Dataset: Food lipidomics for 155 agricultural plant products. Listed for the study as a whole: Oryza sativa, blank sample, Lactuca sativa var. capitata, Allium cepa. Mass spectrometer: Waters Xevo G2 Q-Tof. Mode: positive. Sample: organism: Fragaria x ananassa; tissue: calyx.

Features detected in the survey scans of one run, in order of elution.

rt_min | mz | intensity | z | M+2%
7.01 | 654.626 | 8.4e2 | 1 | -
7.01 | 877.721 | 7.9e2 | - | -
7.01 | 889.718 | 5.1e2 | - | -
7.01 | 1467.018 | 3.7e2 | - | -
7.01 | 786.602 | 3.5e2 | - | -
7.01 | 599.576 | 9.8e2 | - | -
7.01 | 395.366 | 7.7e2 | - | -
7.01 | 747.588 | 7.5e2 | - | -
7.01 | 608.590 | 7.3e2 | - | -
7.01 | 726.639 | 6.0e2 | - | -
7.01 | 688.480 | 5.2e2 | - | -
7.01 | 654.651 | 5.2e2 | - | -
7.01 | 543.487 | 4.3e2 | - | -
7.02 | 997.792 | 1.3e3 | - | -
7.02 | 391.289 | 1.2e3 | - | -
7.02 | 598.555 | 1.0e3 | - | -
7.02 | 749.615 | 9.6e2 | - | -
7.02 | 149.027 | 7.9e2 | - | -
7.02 | 747.610 | 7.7e2 | - | -
7.02 | 1060.824 | 5.3e2 | - | -
7.02 | 1010.869 | 5.0e2 | - | -
7.02 | 688.611 | 4.4e2 | - | -
7.02 | 784.576 | 4.0e2 | - | -
7.02 | 610.613 | 6.9e2 | - | -
7.02 | 1037.865 | 6.3e2 | - | -
7.02 | 608.601 | 6.2e2 | - | -
7.02 | 848.280 | 6.2e2 | - | -
7.02 | 890.730 | 5.6e2 | 1 | -
7.02 | 840.714 | 5.4e2 | - | -
7.02 | 768.681 | 4.4e2 | 1 | -
7.02 | 589.594 | 4.2e2 | - | -
7.02 | 828.727 | 4.0e2 | - | -
7.02 | 847.298 | 3.9e2 | - | -
7.02 | 812.715 | 3.6e2 | - | -
7.03 | 767.649 | 1.7e3 | - | -
7.03 | 855.694 | 1.1e3 | - | -
7.03 | 824.721 | 8.6e2 | - | -
7.03 | 983.810 | 7.5e2 | - | -
7.03 | 1021.836 | 4.7e2 | - | -
7.03 | 893.548 | 3.5e2 | - | -
7.03 | 858.517 | 7.3e2 | - | -
7.03 | 708.626 | 6.8e2 | - | -
7.03 | 427.378 | 6.6e2 | - | -
7.03 | 907.769 | 6.3e2 | - | -
7.03 | 423.362 | 5.7e2 | - | -
7.03 | 301.221 | 5.3e2 | - | -
7.03 | 763.728 | 3.7e2 | - | -
7.03 | 701.582 | 3.6e2 | - | -
7.04 | 149.931 | 9.5e2 | - | -
7.04 | 722.651 | 5.3e2 | - | -
7.04 | 983.826 | 5.0e2 | - | -
7.04 | 1052.873 | 3.5e2 | - | -
7.04 | 855.518 | 1.1e3 | 1 | -
7.04 | 735.719 | 7.6e2 | - | -
7.04 | 688.495 | 5.2e2 | - | -
7.04 | 806.730 | 3.3e2 | - | -
7.05 | 395.372 | 8.8e2 | - | -
7.05 | 943.638 | 6.8e2 | - | -
7.05 | 762.742 | 6.4e2 | - | -
7.05 | 713.655 | 5.5e2 | - | -
7.05 | 1466.995 | 4.1e2 | - | -
7.05 | 188.956 | 3.9e2 | - | -
7.05 | 690.500 | 3.8e2 | - | -
7.05 | 754.674 | 3.7e2 | - | -
7.05 | 111.092 | 3.4e2 | - | -
7.05 | 996.798 | 1.5e3 | - | -
7.05 | 409.382 | 9.6e2 | - | -
7.05 | 840.734 | 7.1e2 | - | -
7.05 | 1010.832 | 6.8e2 | - | -
7.05 | 581.553 | 5.2e2 | - | -
7.05 | 1023.864 | 5.0e2 | - | -
7.05 | 913.789 | 3.9e2 | - | -
7.05 | 796.709 | 3.8e2 | - | -
7.06 | 652.617 | 5.1e2 | - | -
7.06 | 537.434 | 5.1e2 | - | -
7.06 | 895.737 | 4.9e2 | - | -
7.06 | 998.815 | 4.3e2 | - | -
7.06 | 295.223 | 4.2e2 | - | -
7.06 | 665.613 | 4.0e2 | - | -
7.06 | 682.618 | 3.6e2 | - | -
7.06 | 800.754 | 3.3e2 | - | -
7.06 | 595.485 | 1.3e3 | - | -
7.06 | 857.516 | 1.1e3 | - | -
7.06 | 748.603 | 1.0e3 | - | -
7.06 | 750.616 | 7.9e2 | - | -
7.06 | 1039.881 | 5.7e2 | - | -
7.06 | 817.738 | 5.0e2 | - | -
7.06 | 1024.837 | 4.7e2 | - | -
7.07 | 767.645 | 1.8e3 | - | -
7.07 | 712.637 | 1.2e3 | 1 | -
7.07 | 1021.808 | 4.9e2 | - | -
7.07 | 816.739 | 4.7e2 | - | -
7.07 | 896.736 | 4.6e2 | - | -
7.07 | 392.286 | 4.1e2 | - | -
7.07 | 746.567 | 8.1e2 | - | -
7.07 | 607.603 | 6.7e2 | - | -
7.07 | 652.636 | 4.7e2 | - | -
7.07 | 543.487 | 4.3e2 | - | -
7.07 | 763.745 | 3.5e2 | - | -
7.07 | 450.502 | 3.5e2 | - | -
7.08 | 761.732 | 1.4e3 | - | -
7.08 | 451.491 | 1.1e3 | - | -
7.08 | 188.960 | 6.4e2 | - | -
7.08 | 703.615 | 6.2e2 | - | -
7.08 | 747.598 | 6.2e2 | - | -
7.08 | 878.736 | 5.6e2 | - | -
7.08 | 712.491 | 4.5e2 | - | -
7.08 | 594.476 | 1.9e3 | - | -
7.08 | 535.526 | 6.5e2 | - | -
7.08 | 608.601 | 5.2e2 | - | -
7.08 | 738.655 | 4.6e2 | - | -
7.08 | 930.797 | 4.2e2 | - | -
7.08 | 895.741 | 3.8e2 | - | -
7.08 | 866.731 | 1.1e3 | - | -
7.08 | 688.633 | 7.6e2 | - | -
7.08 | 710.476 | 5.0e2 | - | -
7.08 | 638.606 | 4.8e2 | 1 | -
7.08 | 807.744 | 4.0e2 | - | -
7.08 | 938.803 | 4.0e2 | - | -
7.08 | 424.366 | 3.2e2 | - | -
7.09 | 878.714 | 7.2e2 | - | -
7.09 | 689.648 | 6.0e2 | - | -
7.09 | 778.517 | 3.9e2 | - | -
7.09 | 407.364 | 3.3e2 | - | -
7.09 | 552.573 | 9.4e2 | - | -
7.09 | 738.706 | 5.6e2 | - | -
7.10 | 535.545 | 1.7e3 | 1 | -
7.10 | 888.757 | 1.7e3 | - | -
7.10 | 149.934 | 1.3e3 | - | -
7.10 | 585.514 | 7.6e2 | - | -
7.10 | 806.746 | 5.9e2 | - | -
7.10 | 998.802 | 3.6e2 | - | -
7.10 | 688.484 | 3.5e2 | - | -
7.10 | 853.682 | 1.8e3 | - | -
7.10 | 855.706 | 1.7e3 | - | -
7.10 | 658.614 | 1.2e3 | - | -
7.10 | 761.722 | 1.2e3 | - | -
7.10 | 983.814 | 9.1e2 | - | -
7.10 | 197.085 | 7.5e2 | - | -
7.10 | 935.774 | 6.3e2 | - | -
7.10 | 763.602 | 5.4e2 | - | -
7.10 | 183.149 | 5.2e2 | - | -
7.10 | 997.784 | 4.7e2 | - | -
7.10 | 673.593 | 4.2e2 | - | -
7.10 | 894.718 | 3.8e2 | - | -
7.10 | 690.639 | 3.5e2 | - | -
7.10 | 761.661 | 3.4e2 | - | -
7.10 | 593.577 | 3.3e2 | - | -
7.11 | 853.663 | 1.2e3 | - | -
7.11 | 841.710 | 1.1e3 | - | -
7.11 | 903.509 | 8.3e2 | - | -
7.11 | 147.932 | 8.2e2 | - | -
7.11 | 789.460 | 7.5e2 | - | -
7.11 | 413.379 | 6.2e2 | - | -
7.11 | 423.366 | 5.8e2 | - | -
7.11 | 188.962 | 4.7e2 | - | -
7.11 | 544.500 | 4.0e2 | - | -
7.11 | 921.770 | 4.0e2 | - | -
7.11 | 958.821 | 3.3e2 | - | -
7.11 | 826.658 | 3.2e2 | - | -
7.11 | 197.080 | 1.2e3 | - | -
7.11 | 676.601 | 8.4e2 | - | -
7.11 | 603.552 | 7.8e2 | - | -
7.11 | 901.519 | 7.4e2 | - | -
7.11 | 726.645 | 6.1e2 | - | -
7.11 | 815.646 | 5.8e2 | - | -
7.11 | 701.595 | 5.6e2 | - | -
7.11 | 816.719 | 4.3e2 | - | -
7.11 | 950.791 | 4.1e2 | - | -
7.11 | 1416.975 | 4.0e2 | - | -
7.12 | 796.626 | 1.7e3 | - | -
7.12 | 658.603 | 1.4e3 | - | -
7.12 | 714.507 | 7.7e2 | - | -
7.12 | 703.601 | 7.0e2 | - | -
7.12 | 1023.846 | 6.9e2 | 1 | -
7.12 | 395.371 | 6.7e2 | - | -
7.12 | 738.685 | 6.6e2 | - | -
7.12 | 128.108 | 5.8e2 | - | -
7.12 | 943.657 | 5.4e2 | - | -
7.12 | 545.515 | 5.4e2 | - | -
7.12 | 543.494 | 5.3e2 | - | -
7.12 | 717.651 | 5.1e2 | - | -
7.12 | 855.515 | 4.6e2 | - | -
7.12 | 1009.858 | 4.1e2 | - | -
7.13 | 841.716 | 1.5e3 | 1 | -
7.13 | 658.591 | 1.3e3 | - | -
7.13 | 941.657 | 1.2e3 | - | -
7.13 | 659.610 | 1.0e3 | - | -
7.13 | 815.686 | 1.0e3 | - | -
7.13 | 749.618 | 1.0e3 | - | -
7.13 | 1021.828 | 1.0e3 | - | -
7.13 | 601.548 | 1.0e3 | - | -
7.13 | 626.578 | 7.0e2 | - | -
7.13 | 843.754 | 5.7e2 | - | -
7.13 | 787.447 | 4.6e2 | - | -
7.13 | 546.530 | 3.4e2 | - | -
7.14 | 945.762 | 1.3e3 | - | -
7.14 | 815.700 | 7.6e2 | - | -
7.14 | 911.705 | 7.5e2 | - | -
7.14 | 1024.840 | 5.1e2 | - | -
